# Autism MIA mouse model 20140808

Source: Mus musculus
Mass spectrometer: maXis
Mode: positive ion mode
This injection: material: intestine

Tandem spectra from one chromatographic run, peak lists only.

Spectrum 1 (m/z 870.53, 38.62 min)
dominant (over 20%): [870.52, 867.69, 802.52, 756.58, 756.54, 619.48, 577.36, 338.28, 330.89, 311.26]

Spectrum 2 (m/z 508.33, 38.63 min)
dominant (over 20%): [508.35, 506.30, 490.34, 413.78, 395.23, 367.32, 316.21, 240.15, 139.12, 112.64]

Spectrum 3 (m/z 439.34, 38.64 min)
dominant (over 20%): [439.34, 437.24, 371.60, 240.14, 165.87]
intermediate (5 to 20%): [437.28, 374.20, 341.25, 273.11, 51.71]

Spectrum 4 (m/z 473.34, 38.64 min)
dominant (over 20%): [473.35, 471.31, 469.35, 417.29, 348.20, 241.93, 135.00, 133.98, 121.02, 61.72]

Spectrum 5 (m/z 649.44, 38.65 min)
dominant (over 20%): [649.45, 647.45, 647.42, 646.49, 352.56, 311.29, 237.11, 184.09]
intermediate (5 to 20%): [377.23, 226.95]

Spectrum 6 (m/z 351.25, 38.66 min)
dominant (over 20%): [351.32, 351.25, 349.27, 349.18, 331.30, 317.27, 305.26, 304.25, 228.48, 184.08]

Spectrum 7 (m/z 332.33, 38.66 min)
dominant (over 20%): [332.33, 332.16, 329.70, 313.21, 308.09, 248.03, 240.27, 171.01, 157.90, 123.03]

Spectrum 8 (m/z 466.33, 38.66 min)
dominant (over 20%): [466.33, 466.28, 463.30, 400.27, 312.36, 294.31, 265.39, 155.01, 142.06, 109.67]

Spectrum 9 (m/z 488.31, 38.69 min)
dominant (over 20%): [488.32, 486.11, 483.52, 445.27, 427.25, 351.28, 312.47, 225.73, 202.98, 107.09]

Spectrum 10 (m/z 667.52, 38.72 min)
dominant (over 20%): [667.54, 665.53, 665.44, 371.20, 311.29, 302.22, 266.15, 215.15, 184.07, 176.99]

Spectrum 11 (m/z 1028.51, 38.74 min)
dominant (over 20%): [1028.55, 1025.62, 829.58, 762.46, 757.55, 756.56, 638.43, 540.31, 504.23, 382.31]

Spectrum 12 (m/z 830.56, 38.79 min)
dominant (over 20%): [830.57, 828.56, 769.49, 759.56, 758.56, 646.48, 645.50, 430.92, 146.98, 140.07]

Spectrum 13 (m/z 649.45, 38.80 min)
dominant (over 20%): [649.45, 184.07]
intermediate (5 to 20%): [647.83, 647.49, 647.42, 511.29, 449.23, 322.24, 297.24, 242.92]

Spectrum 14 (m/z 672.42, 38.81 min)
dominant (over 20%): [672.48, 672.43, 635.31, 606.57, 490.36, 489.35, 377.32, 275.93, 233.17, 129.11]

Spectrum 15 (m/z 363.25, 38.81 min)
dominant (over 20%): [363.32, 363.25, 363.18, 348.16, 345.25, 226.95, 205.08, 145.07, 137.21, 90.43]

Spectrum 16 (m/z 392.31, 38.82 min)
dominant (over 20%): [392.29, 392.18, 390.19, 389.24, 375.17, 250.18, 246.15, 235.17, 208.16, 184.07]

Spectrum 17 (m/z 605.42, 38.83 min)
dominant (over 20%): [605.42, 603.47, 603.40, 583.68, 583.06, 571.86, 402.18, 288.82, 266.29, 129.99]

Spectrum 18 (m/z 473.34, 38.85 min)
dominant (over 20%): [473.72, 473.34, 471.34, 426.27, 412.14, 192.49, 171.88, 137.10]
intermediate (5 to 20%): [319.13, 153.00]

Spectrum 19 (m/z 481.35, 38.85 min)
dominant (over 20%): [481.35, 481.27, 424.41, 410.23, 342.31, 326.29, 305.21, 302.99, 225.02, 112.85]

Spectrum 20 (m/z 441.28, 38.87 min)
dominant (over 20%): [441.34, 441.28, 439.33, 438.79, 401.77, 373.35, 304.79, 275.12, 268.13, 243.08]

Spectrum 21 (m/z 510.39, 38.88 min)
dominant (over 20%): [510.39, 510.29, 508.33, 449.24, 367.32, 325.24, 171.06, 168.01, 155.06, 125.00]

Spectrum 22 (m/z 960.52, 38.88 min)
dominant (over 20%): [914.50, 824.57, 778.54, 758.57, 757.56, 756.55, 256.10, 226.95]
intermediate (5 to 20%): [824.60, 360.13]

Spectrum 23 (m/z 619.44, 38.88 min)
dominant (over 20%): [619.44, 617.49, 617.42, 617.36, 616.54, 532.39, 451.26, 283.29, 146.11, 119.08]

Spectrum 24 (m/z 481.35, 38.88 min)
dominant (over 20%): [481.40, 481.35, 481.29, 446.11, 415.30, 392.19, 378.49, 346.34, 341.30, 181.10]

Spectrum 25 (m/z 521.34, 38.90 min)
dominant (over 20%): [521.34, 519.82, 519.33, 518.85, 518.37, 485.32, 227.14, 215.09, 137.06, 125.02]

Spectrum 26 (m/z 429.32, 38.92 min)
dominant (over 20%): [429.32, 429.26, 427.29, 363.26, 340.36, 329.19, 285.17, 267.16, 226.95, 158.98]

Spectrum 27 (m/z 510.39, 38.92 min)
dominant (over 20%): [510.39, 510.28, 508.34, 507.35, 449.24, 377.19, 184.07, 173.13, 167.98, 107.43]

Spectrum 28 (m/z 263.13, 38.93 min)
dominant (over 20%): [263.15, 263.13, 261.14, 257.76, 241.91, 233.12, 188.57, 183.58, 122.06]
intermediate (5 to 20%): [202.79]

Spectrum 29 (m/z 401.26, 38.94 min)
dominant (over 20%): [401.27]
intermediate (5 to 20%): [401.35, 358.03, 314.15, 311.29, 265.86, 265.26, 258.19, 173.09, 136.08]

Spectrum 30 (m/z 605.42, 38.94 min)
dominant (over 20%): [605.42]
intermediate (5 to 20%): [603.47, 603.40, 586.49, 582.69, 574.91, 570.34, 463.25, 423.20, 184.07]

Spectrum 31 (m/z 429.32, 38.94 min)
dominant (over 20%): [429.32, 429.15, 427.30, 386.34, 371.71, 226.99, 226.95, 226.93, 145.61, 117.52]

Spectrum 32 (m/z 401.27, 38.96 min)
dominant (over 20%): [401.27, 399.33, 161.09]
intermediate (5 to 20%): [398.36, 378.50, 359.45, 149.04, 137.04, 134.17, 95.08]

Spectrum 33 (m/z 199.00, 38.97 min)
dominant (over 20%): [199.00, 184.08, 160.97, 159.97, 150.97, 148.98, 130.97, 123.09, 115.53, 74.86]

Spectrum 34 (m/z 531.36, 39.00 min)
dominant (over 20%): [531.39, 531.34, 529.31, 528.34, 528.29, 473.32, 405.39, 405.33, 314.18, 84.53]

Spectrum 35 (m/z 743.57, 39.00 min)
dominant (over 20%): [741.63, 605.55, 560.37, 413.29, 362.92, 294.95, 262.18, 184.08, 164.14, 158.97]

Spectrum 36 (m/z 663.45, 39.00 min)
dominant (over 20%): [663.61, 663.45, 661.90, 661.52, 661.40, 640.11, 545.28, 329.15, 311.29, 186.13]

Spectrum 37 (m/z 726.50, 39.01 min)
dominant (over 20%): [726.51, 184.07, 146.98]
intermediate (5 to 20%): [724.52, 722.58, 420.26, 315.00, 125.00, 109.06, 102.07]

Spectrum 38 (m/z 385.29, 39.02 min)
dominant (over 20%): [385.28, 385.14, 383.27, 383.18, 383.14, 368.26, 328.13, 217.10, 181.20, 163.93]

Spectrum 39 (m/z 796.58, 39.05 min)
dominant (over 20%): [796.61, 796.55, 794.51, 752.52, 727.53, 630.92, 376.34, 184.08, 159.14, 48.97]

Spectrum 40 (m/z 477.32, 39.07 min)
dominant (over 20%): [477.32, 477.24, 475.34, 475.31, 474.34, 439.33, 439.31, 431.36, 408.29, 121.01]

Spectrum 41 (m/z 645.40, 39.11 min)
dominant (over 20%): [645.39, 643.52, 643.41, 631.64, 614.38, 470.37, 469.37, 264.27, 237.13, 110.64]

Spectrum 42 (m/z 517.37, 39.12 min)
dominant (over 20%): [517.45, 517.37, 515.36]
intermediate (5 to 20%): [515.40, 515.32, 358.26, 357.27, 349.04, 317.02, 276.24]

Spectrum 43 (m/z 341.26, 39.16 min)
dominant (over 20%): [341.27, 341.20, 209.13, 124.08]
intermediate (5 to 20%): [339.26, 339.18, 338.30, 328.16, 326.18, 268.39]

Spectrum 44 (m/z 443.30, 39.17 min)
dominant (over 20%): [443.32, 441.36, 441.30, 434.64, 432.21, 389.37, 384.32, 378.31, 172.11, 148.47]

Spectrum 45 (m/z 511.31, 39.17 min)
dominant (over 20%): [511.37, 511.30, 451.26, 389.59, 384.68, 373.21, 284.34, 257.23, 167.98, 133.09]

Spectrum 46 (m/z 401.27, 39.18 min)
dominant (over 20%): [401.27, 401.21, 399.31, 399.27, 399.21, 381.29, 352.85, 191.18, 163.06, 120.98]

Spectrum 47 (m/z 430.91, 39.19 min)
dominant (over 20%): [431.30, 429.37, 429.31, 413.26, 293.09, 257.07, 226.95, 226.66, 165.09, 59.18]

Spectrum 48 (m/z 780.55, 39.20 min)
dominant (over 20%): [780.54, 184.07]
intermediate (5 to 20%): [712.59, 645.59, 397.17, 185.09, 166.45, 147.12, 129.49, 84.75]

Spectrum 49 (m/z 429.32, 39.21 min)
dominant (over 20%): [429.32, 429.27, 427.28, 296.65, 226.95, 149.06, 148.96]
intermediate (5 to 20%): [426.28, 197.06, 158.97]

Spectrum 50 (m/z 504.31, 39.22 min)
dominant (over 20%): [504.30, 502.47, 502.35, 502.31, 501.34, 433.75, 203.11, 195.10, 161.02, 77.78]

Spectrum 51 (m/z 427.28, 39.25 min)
dominant (over 20%): [427.29, 427.20, 425.37, 425.29, 425.23, 424.28, 303.20, 236.94, 184.08, 165.10]

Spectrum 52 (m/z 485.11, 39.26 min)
dominant (over 20%): [485.35, 485.19, 485.12, 485.11, 482.80, 482.29, 446.28, 445.27, 341.36, 120.97]

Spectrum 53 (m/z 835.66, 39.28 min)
dominant (over 20%): [835.67, 833.62, 832.60, 776.60, 652.61, 384.92, 378.36, 346.75, 184.08, 146.98]

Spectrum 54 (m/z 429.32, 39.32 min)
dominant (over 20%): [429.32, 427.27, 226.95]
intermediate (5 to 20%): [425.01, 387.13, 353.20, 168.06, 100.08, 87.74, 63.07]

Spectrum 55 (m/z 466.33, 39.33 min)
dominant (over 20%): [466.33, 401.27, 312.31, 294.31, 286.73, 281.05, 259.11, 225.04, 207.04, 193.00]

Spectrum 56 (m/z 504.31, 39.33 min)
dominant (over 20%): [504.31, 504.06, 502.41, 502.32, 479.31, 467.22, 369.26, 363.35, 252.31, 195.01]

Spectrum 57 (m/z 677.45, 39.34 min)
dominant (over 20%): [677.45, 546.33, 313.20, 304.56, 286.17, 271.68, 216.97, 212.19, 184.07, 104.11]

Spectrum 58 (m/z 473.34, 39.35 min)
dominant (over 20%): [473.34]
intermediate (5 to 20%): [473.42, 473.40, 471.34, 471.27, 471.10, 358.23, 357.62, 270.97, 153.00]

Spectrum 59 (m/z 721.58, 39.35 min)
dominant (over 20%): [721.58, 721.46, 184.07]
intermediate (5 to 20%): [521.44, 226.95, 162.11, 149.14, 146.99, 135.01, 59.79]

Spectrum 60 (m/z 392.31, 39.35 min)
dominant (over 20%): [392.35, 392.31, 392.19, 277.14, 262.18, 251.06, 209.08, 184.07, 162.71, 151.02]

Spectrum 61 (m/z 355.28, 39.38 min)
dominant (over 20%): [355.28, 337.27, 331.31, 263.24, 245.22, 164.77, 130.87, 113.55, 102.66, 93.07]

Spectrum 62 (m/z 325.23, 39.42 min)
dominant (over 20%): [325.24, 325.16, 323.24, 323.15, 295.17, 290.57, 186.22, 175.14, 147.08, 47.62]

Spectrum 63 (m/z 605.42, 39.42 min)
dominant (over 20%): [605.53, 605.42, 603.49, 603.41, 602.55, 506.96, 443.63, 226.95, 125.09, 104.12]

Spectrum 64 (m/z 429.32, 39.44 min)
dominant (over 20%): [429.32, 226.95]
intermediate (5 to 20%): [427.29, 319.41, 199.01, 167.06, 162.99, 160.96, 158.96, 62.72]

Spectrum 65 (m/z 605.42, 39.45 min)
dominant (over 20%): [605.43, 603.49, 603.45, 603.41, 603.34, 582.00, 472.92]
intermediate (5 to 20%): [605.52, 568.29, 422.27]

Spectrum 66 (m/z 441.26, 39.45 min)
dominant (over 20%): [441.26, 438.76, 405.34, 382.67, 377.33, 377.27, 285.24, 146.12, 138.13, 62.46]

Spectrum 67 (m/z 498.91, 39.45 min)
dominant (over 20%): [499.28, 497.35, 497.31, 496.83, 496.80, 362.93, 226.95, 163.15, 158.98, 146.12]

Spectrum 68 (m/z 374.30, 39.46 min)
dominant (over 20%): [374.30, 374.19, 371.67, 360.14, 333.17, 283.25, 275.17, 214.14, 198.14, 189.19]

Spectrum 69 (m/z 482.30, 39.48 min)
dominant (over 20%): [482.49, 482.30, 480.31, 443.34, 437.21, 394.22, 373.24, 367.32, 341.32, 141.08]

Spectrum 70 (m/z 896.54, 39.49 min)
dominant (over 20%): [896.54, 829.56, 828.55, 758.55, 757.55, 756.55, 717.49, 696.49, 646.47, 146.98]

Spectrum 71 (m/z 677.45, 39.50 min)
dominant (over 20%): [677.56, 677.45, 675.51, 611.52, 270.99, 261.02, 184.07, 184.02, 113.41, 89.52]

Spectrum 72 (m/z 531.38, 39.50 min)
dominant (over 20%): [531.48, 531.39, 529.30, 525.12, 496.33, 393.35, 251.18, 236.14, 185.17, 102.04]

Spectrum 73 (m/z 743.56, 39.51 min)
dominant (over 20%): [743.58, 743.42, 741.54, 606.55, 605.55, 560.49, 270.98, 259.51, 184.07, 146.98]

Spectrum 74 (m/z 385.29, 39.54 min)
dominant (over 20%): [385.29, 383.24]
intermediate (5 to 20%): [385.36, 376.51, 293.11, 256.17, 218.15, 216.54, 185.11, 183.06]

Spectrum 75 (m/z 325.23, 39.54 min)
dominant (over 20%): [325.26, 325.24, 323.20, 300.06, 284.30, 254.39]
intermediate (5 to 20%): [323.31, 322.17, 291.23, 187.14]

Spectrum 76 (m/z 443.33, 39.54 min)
dominant (over 20%): [443.34, 443.22, 441.38, 441.33, 441.27, 377.27, 338.28, 333.06, 245.12, 203.19]

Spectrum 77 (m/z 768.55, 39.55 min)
dominant (over 20%): [768.56, 766.46, 765.96, 765.49, 752.51, 725.74, 430.92, 250.65, 184.08, 104.11]

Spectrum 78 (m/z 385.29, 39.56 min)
dominant (over 20%): [385.29]
intermediate (5 to 20%): [385.13, 383.44, 383.24, 379.61, 346.22, 184.07, 183.07, 175.33, 69.64]

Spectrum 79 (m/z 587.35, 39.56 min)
dominant (over 20%): [587.34, 585.36, 539.32, 458.32, 457.28, 299.14, 147.12]
intermediate (5 to 20%): [314.28, 301.11, 262.03]

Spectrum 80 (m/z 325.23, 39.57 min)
dominant (over 20%): [325.23, 325.18, 323.20, 323.14, 294.14, 288.20, 284.30, 263.19, 225.19, 186.15]

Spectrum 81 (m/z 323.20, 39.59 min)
dominant (over 20%): [323.20, 323.12, 321.33, 321.21, 189.06, 63.75]
intermediate (5 to 20%): [321.24, 303.13, 206.10, 76.02]

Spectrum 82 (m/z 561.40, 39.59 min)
dominant (over 20%): [561.40]
intermediate (5 to 20%): [561.52, 559.38, 558.79, 557.86, 555.51, 538.68, 499.39, 264.26, 141.16]

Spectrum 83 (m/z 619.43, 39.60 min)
dominant (over 20%): [619.58, 619.53, 619.44, 617.50, 617.48, 617.44, 539.34, 267.16, 184.07, 144.58]

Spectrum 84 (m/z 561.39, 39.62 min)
dominant (over 20%): [561.40, 561.32, 559.45, 559.38]
intermediate (5 to 20%): [539.00, 466.88, 435.31, 324.29, 307.22, 265.14]

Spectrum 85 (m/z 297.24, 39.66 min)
dominant (over 20%): [297.28, 297.24, 257.22, 226.95]
intermediate (5 to 20%): [295.20, 295.10, 266.13, 226.93, 153.12, 84.71]

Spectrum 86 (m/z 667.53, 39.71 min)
dominant (over 20%): [667.54, 667.42, 665.50, 660.17, 649.38, 574.01, 489.31, 300.29, 239.15, 157.15]

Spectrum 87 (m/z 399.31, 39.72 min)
dominant (over 20%): [399.31, 397.40, 397.32, 380.32, 379.30, 297.24, 293.16, 265.97, 199.73, 159.11]

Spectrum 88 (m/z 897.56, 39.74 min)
dominant (over 20%): [897.57, 841.47, 829.57, 828.55, 757.57, 752.72, 718.48, 645.48, 514.25, 146.98]

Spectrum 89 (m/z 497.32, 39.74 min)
dominant (over 20%): [497.31, 482.34, 460.77, 363.93, 317.52, 275.22, 226.95, 187.43, 161.14, 158.96]

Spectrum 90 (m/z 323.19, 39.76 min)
dominant (over 20%): [323.28, 323.19, 321.19, 268.64, 264.21, 189.07, 174.37, 118.08, 54.45, 50.99]

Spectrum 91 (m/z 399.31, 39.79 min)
dominant (over 20%): [399.31, 399.22, 397.35, 397.26, 381.37, 379.31, 354.32, 352.32, 335.30, 283.27]

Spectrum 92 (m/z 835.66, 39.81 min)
dominant (over 20%): [835.67, 833.62, 833.58, 832.69, 776.59, 652.63, 652.60, 323.19, 226.95, 184.07]

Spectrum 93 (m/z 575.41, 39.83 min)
dominant (over 20%): [575.54, 575.42, 573.53, 573.49, 573.39, 509.19, 433.25, 297.23]
intermediate (5 to 20%): [289.13, 104.12]

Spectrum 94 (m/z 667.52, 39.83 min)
dominant (over 20%): [667.66, 667.52, 665.50, 665.45, 665.38, 665.07, 664.73, 342.34, 313.30, 311.30]

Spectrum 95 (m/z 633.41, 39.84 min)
dominant (over 20%): [633.42, 364.25, 362.93]
intermediate (5 to 20%): [633.51, 631.42, 367.86, 309.28, 280.95, 184.07, 100.80]

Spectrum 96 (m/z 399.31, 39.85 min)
dominant (over 20%): [399.63, 399.30, 397.34, 397.31, 397.27, 379.33, 352.32, 239.23, 149.14, 95.08]

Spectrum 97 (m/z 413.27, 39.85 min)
dominant (over 20%): [413.32, 413.28, 413.22, 407.35, 398.29, 395.27, 380.31, 369.27, 353.24, 345.19]

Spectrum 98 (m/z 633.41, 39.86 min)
dominant (over 20%): [633.41, 631.41, 600.39, 566.48, 564.36, 512.31, 460.28, 430.91, 296.14, 264.26]

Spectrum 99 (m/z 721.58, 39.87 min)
dominant (over 20%): [721.59, 721.48, 374.30, 374.22, 185.08, 184.07]
intermediate (5 to 20%): [439.22, 385.27, 375.31, 373.21]

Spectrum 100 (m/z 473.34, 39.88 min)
dominant (over 20%): [473.35, 471.39, 471.32, 137.01, 124.09]
intermediate (5 to 20%): [471.27, 277.15, 266.96, 181.08, 172.12]

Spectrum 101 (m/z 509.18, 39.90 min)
dominant (over 20%): [507.36, 441.22, 374.22, 373.21]
intermediate (5 to 20%): [451.31, 448.15, 423.24, 174.13, 162.03, 66.92]

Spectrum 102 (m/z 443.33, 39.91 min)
dominant (over 20%): [443.35, 443.32, 441.28, 377.27, 375.22, 374.20, 373.22, 323.18, 169.54, 141.09]

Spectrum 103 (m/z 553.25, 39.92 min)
dominant (over 20%): [553.26, 551.63, 551.37, 550.63]
intermediate (5 to 20%): [553.58, 551.67, 551.40, 539.34, 338.23, 131.08]

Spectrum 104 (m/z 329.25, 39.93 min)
dominant (over 20%): [329.24, 223.17, 215.18, 199.15, 175.15, 163.16, 133.10, 127.35, 105.07, 52.31]

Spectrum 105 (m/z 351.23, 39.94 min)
dominant (over 20%): [351.23, 349.27, 289.26]
intermediate (5 to 20%): [349.18, 335.29, 323.07, 319.27, 307.30, 149.14, 91.05]

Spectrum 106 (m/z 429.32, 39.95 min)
dominant (over 20%): [429.32, 427.29, 174.13]
intermediate (5 to 20%): [429.42, 395.31, 391.25, 382.41, 312.28, 258.18, 211.11]

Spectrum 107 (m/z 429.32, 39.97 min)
dominant (over 20%): [429.32, 429.25, 427.31, 427.27, 427.25, 426.32, 412.18, 356.59, 281.20, 149.05]

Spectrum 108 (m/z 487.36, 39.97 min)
dominant (over 20%): [487.36, 485.36, 467.36, 374.29, 373.21, 369.86, 333.24, 235.06, 224.12, 165.08]

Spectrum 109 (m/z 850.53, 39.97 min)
dominant (over 20%): [850.65, 850.54, 668.44, 667.45, 666.53, 237.16, 184.08, 146.98, 129.06, 92.81]

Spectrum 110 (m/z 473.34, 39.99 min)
dominant (over 20%): [473.34, 473.10, 471.34, 137.01, 120.99]
intermediate (5 to 20%): [451.54, 331.18, 188.11, 133.06, 104.98]

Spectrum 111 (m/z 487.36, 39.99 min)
dominant (over 20%): [487.37, 487.30, 487.20, 485.35, 443.35, 377.26, 221.17, 192.11, 178.01]
intermediate (5 to 20%): [444.09]

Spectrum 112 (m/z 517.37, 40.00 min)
dominant (over 20%): [517.37, 515.35]
intermediate (5 to 20%): [517.49, 517.30, 513.39, 470.38, 419.52, 299.81, 287.05, 131.11]

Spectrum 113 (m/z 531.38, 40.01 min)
dominant (over 20%): [531.38, 529.48, 529.40, 529.35]
intermediate (5 to 20%): [528.78, 528.25, 499.38, 413.23, 148.35, 59.66]

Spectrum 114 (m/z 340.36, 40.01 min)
dominant (over 20%): [340.69, 340.36, 338.34, 338.27, 338.24, 232.19, 213.18, 175.59, 148.81, 141.12]

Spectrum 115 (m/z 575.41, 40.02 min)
dominant (over 20%): [575.50, 575.47, 575.41, 573.44, 573.38, 510.21, 508.53, 415.38, 374.21, 373.22]

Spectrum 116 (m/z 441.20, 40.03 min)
dominant (over 20%): [374.21, 373.21]
intermediate (5 to 20%): [441.32, 438.79, 438.30, 438.27, 363.22, 329.23, 329.01, 105.76]

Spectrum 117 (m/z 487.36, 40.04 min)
dominant (over 20%): [487.36, 485.38, 485.30]
intermediate (5 to 20%): [487.44, 485.17, 485.10, 471.28, 419.26, 373.21, 358.84]

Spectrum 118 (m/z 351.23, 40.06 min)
dominant (over 20%): [351.35, 351.23, 351.17, 349.18, 336.29, 331.31, 201.58, 148.98, 129.07, 125.00]
